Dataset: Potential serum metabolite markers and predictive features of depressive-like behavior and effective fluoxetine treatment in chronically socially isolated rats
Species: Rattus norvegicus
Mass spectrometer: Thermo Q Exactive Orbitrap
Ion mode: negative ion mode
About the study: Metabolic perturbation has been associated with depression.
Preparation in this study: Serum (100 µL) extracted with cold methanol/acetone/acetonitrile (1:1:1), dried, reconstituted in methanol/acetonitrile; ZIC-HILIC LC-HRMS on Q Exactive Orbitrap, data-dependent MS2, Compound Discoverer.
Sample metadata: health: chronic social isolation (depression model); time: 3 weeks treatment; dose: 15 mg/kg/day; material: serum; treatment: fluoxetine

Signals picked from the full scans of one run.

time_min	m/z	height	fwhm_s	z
24.76	155.8753	1.5e5	501	-
24.76	84.9912	3.8e4	120	-
24.76	89.0336	3.4e4	33	-
24.76	368.9501	9.0e3	70	-
24.82	89.0033	5.0e4	30	-
24.82	197.8905	2.0e4	123	-
24.82	234.9550	1.5e4	170	-
24.88	146.0259	1.0e4	279	-
24.93	230.9972	1.2e4	37	-
24.93	176.8442	8.9e3	206	-
24.99	144.9605	5.6e4	356	-
25.04	89.0143	1.8e4	20	-
25.04	112.9911	1.6e4	50	-
25.04	185.0827	7.8e3	90	-
25.10	61.9882	5.0e5	53	-
25.10	129.0571	2.6e5	53	-
25.10	86.0002	1.7e5	33	-
25.10	145.0518	3.8e4	87	-
25.10	126.0322	2.2e4	223	-
25.10	324.9239	2.0e4	309	-
25.10	176.9258	9.4e3	73	-
25.10	199.8875	8.6e3	97	-
25.10	247.8717	7.5e3	126	-
25.15	157.8732	7.8e4	507	-
25.37	360.9741	9.8e3	44	-
25.49	103.0413	3.3e5	17	-
25.49	116.9085	2.1e5	20	-
25.49	118.9054	2.1e5	50	-
25.49	232.9756	1.8e4	349	-
25.49	77.0157	1.4e4	27	-
25.49	300.9627	1.1e4	100	-
25.54	86.0002	1.8e5	13	-
25.54	89.0160	2.4e4	33	-
25.82	66.0097	6.2e4	193	-
25.82	89.0475	4.1e4	54	-
25.82	146.9695	7.9e3	20	-
25.88	129.0571	2.2e5	34	-
25.88	120.9025	5.0e4	30	-
25.93	208.9352	1.3e4	104	-
26.04	120.9025	5.2e4	40	-
26.04	137.0255	4.6e4	23	-
26.10	89.0224	2.0e5	54	-
26.10	116.9085	1.6e5	57	-
26.10	91.0294	1.5e5	37	-
26.10	89.0028	4.8e4	47	-
26.10	235.9539	1.3e4	97	-
26.10	154.9485	7.7e3	94	-
26.16	129.0571	2.3e5	57	-
26.16	172.9587	1.9e4	104	-
26.21	162.8466	8.3e3	64	-
26.21	282.9576	7.7e3	137	-
26.27	75.0090	2.8e5	24	-
26.27	118.9054	1.7e5	30	-
26.27	121.0308	9.6e4	128	-
26.27	185.8461	3.8e4	174	-
26.27	160.8358	1.3e4	24	-
26.27	89.0085	9.7e3	44	-
26.27	89.0384	9.1e3	37	-
26.32	129.0206	1.5e4	40	-
26.32	214.9710	1.1e4	91	-
26.38	146.9842	5.6e4	295	-
26.38	183.8491	4.4e4	208	-
26.38	148.9811	2.0e4	231	-
26.38	130.8764	7.8e3	27	-
26.55	91.0293	1.4e5	24	-
26.55	66.0097	7.2e4	47	-
26.55	162.8344	1.2e4	40	-
26.61	89.0029	4.2e4	20	-
26.61	336.8589	1.2e4	27	-
26.66	75.0090	2.7e5	77	-
26.66	128.9345	2.4e5	24	-
26.66	118.9054	1.5e5	34	-
26.66	160.8360	1.3e4	64	-
26.66	149.9980	9.8e3	27	-
26.72	86.0002	2.3e5	81	-
26.72	89.0032	4.1e4	34	-
26.83	91.0294	1.3e5	44	-
26.83	137.0256	3.8e4	115	-
26.83	187.8432	7.8e3	104	-
26.94	116.9299	9.9e4	171	-
27.00	141.8691	2.8e5	24	-
27.00	89.0475	4.0e4	47	-
27.11	66.0097	7.6e4	34	-
27.11	162.8329	1.5e4	81	-
27.11	238.8586	8.7e3	108	-
27.11	185.8966	7.8e3	165	-
27.17	86.0001	2.3e5	20	-
27.17	129.0571	2.0e5	81	-
27.17	166.8341	7.1e4	141	-
27.17	145.0518	3.7e4	172	-
27.17	190.8594	2.1e4	118	-
27.17	165.9069	1.7e4	223	-
27.17	151.0411	1.3e4	111	-
27.17	288.7666	1.0e4	74	-
27.17	77.0156	9.8e3	47	-
27.22	162.8473	1.7e4	50	-
27.28	186.8984	2.8e4	98	-
27.33	161.8435	6.5e4	162	-
27.33	186.8650	1.2e4	166	-
27.33	187.8527	9.6e3	33	-
27.39	116.9299	1.0e5	20	-
27.39	145.8633	4.1e4	91	-
27.39	89.0476	3.4e4	17	-
27.39	163.8739	3.3e4	101	-
27.39	165.8375	1.7e4	158	-
27.39	157.8843	1.6e4	101	-
27.39	89.0141	1.3e4	50	-
27.39	139.9043	1.1e4	44	-
27.44	141.8692	4.4e5	37	1
27.44	159.8797	2.9e5	111	-
27.44	86.0002	2.4e5	34	-
27.44	161.8768	1.9e5	104	-
27.44	158.8477	1.6e5	138	-
27.44	116.9085	1.4e5	24	-
27.44	191.8559	1.4e5	114	1
27.44	185.8664	8.3e4	114	-
27.44	241.8993	2.3e4	84	-
27.44	89.0344	2.1e4	44	-
27.44	162.8337	1.7e4	50	-
27.44	137.9063	1.6e4	172	-
27.44	160.8365	1.6e4	74	-
27.44	210.8679	1.6e4	128	-
27.44	207.8374	1.5e4	111	-
27.44	212.8852	1.5e4	91	-
27.44	317.8303	1.1e4	71	-
27.50	91.0294	1.2e5	54	-
27.50	315.8333	1.6e4	84	-
27.50	160.8517	9.1e3	50	-
27.56	89.0028	3.3e4	30	-
27.61	170.8850	9.2e3	34	-
27.67	139.8740	3.0e4	121	-
27.67	89.0155	2.5e4	34	-
27.72	162.8336	9.2e3	61	-
27.72	187.8529	8.2e3	30	-
27.78	214.8806	2.4e5	111	-
27.78	66.0097	1.0e5	84	-
27.78	122.8955	9.5e4	111	-
27.78	124.8925	2.8e4	98	-
27.78	168.8880	2.4e4	81	-
27.78	205.8403	1.6e4	118	-
27.78	165.8802	7.9e3	64	-
27.78	123.9033	7.7e3	145	-
27.84	216.8772	7.0e4	88	-
27.84	77.0158	8.7e3	95	-
27.89	90.0284	5.0e5	10	-
27.89	141.8692	3.6e5	67	-
27.89	207.9191	1.7e4	111	-
27.95	255.8224	4.1e5	101	-
27.95	75.0090	2.0e5	10	-
27.95	259.8161	1.3e5	101	-
27.95	89.0225	1.2e5	57	-
27.95	219.8459	6.5e4	111	-
27.95	221.8429	4.1e4	104	-
27.95	89.0029	3.0e4	34	-
27.95	253.8269	2.3e4	98	-
27.95	89.0340	2.1e4	30	-
27.95	261.8131	1.7e4	108	-
27.95	183.8988	1.4e4	142	-
27.95	135.0309	1.4e4	30	-
27.95	188.8955	1.1e4	87	-
28.01	86.0002	2.7e5	122	-
28.01	118.9055	1.5e5	37	-
28.01	163.9093	3.1e4	213	-
28.01	256.8221	2.9e4	98	-
28.01	258.8190	2.6e4	101	-
28.12	260.8159	8.6e3	104	-
28.17	89.0474	2.4e4	57	-
28.23	89.0354	1.8e4	88	-
28.23	89.0020	1.7e4	20	-
28.23	223.8399	8.8e3	81	-
28.29	257.8194	4.1e5	98	-
28.29	132.8692	1.9e5	20	-
28.29	91.0294	9.0e4	68	-
28.29	125.8745	4.6e4	166	-
28.29	127.8715	3.0e4	149	-
28.29	224.8275	1.8e4	64	-
28.29	222.8303	1.7e4	88	-
28.34	102.9579	5.6e4	82	-
28.46	164.8401	1.5e4	110	-
28.46	160.8506	9.3e3	27	-
28.51	115.9221	2.3e4	51	-
28.57	128.9345	1.6e5	27	-
28.57	89.0473	2.4e4	34	-
28.62	119.9483	1.8e5	17	-
28.62	120.9026	4.0e4	37	-
28.62	200.8062	9.6e3	105	-
28.68	243.8994	3.5e4	129	-
28.68	245.8948	1.3e4	119	-
28.74	89.0223	9.4e4	48	-
28.74	94.9259	7.3e4	105	-
28.74	138.0321	3.9e4	185	-
28.74	323.7356	8.8e3	88	-
28.74	215.8866	8.7e3	95	-
28.79	132.8691	1.7e5	30	-
28.79	75.0090	1.7e5	54	-
28.79	103.0412	1.2e5	34	-
28.79	92.9287	1.1e5	64	-
28.79	66.0097	9.5e4	27	-
28.79	201.8028	9.0e4	92	-
28.79	178.8813	7.9e4	125	-
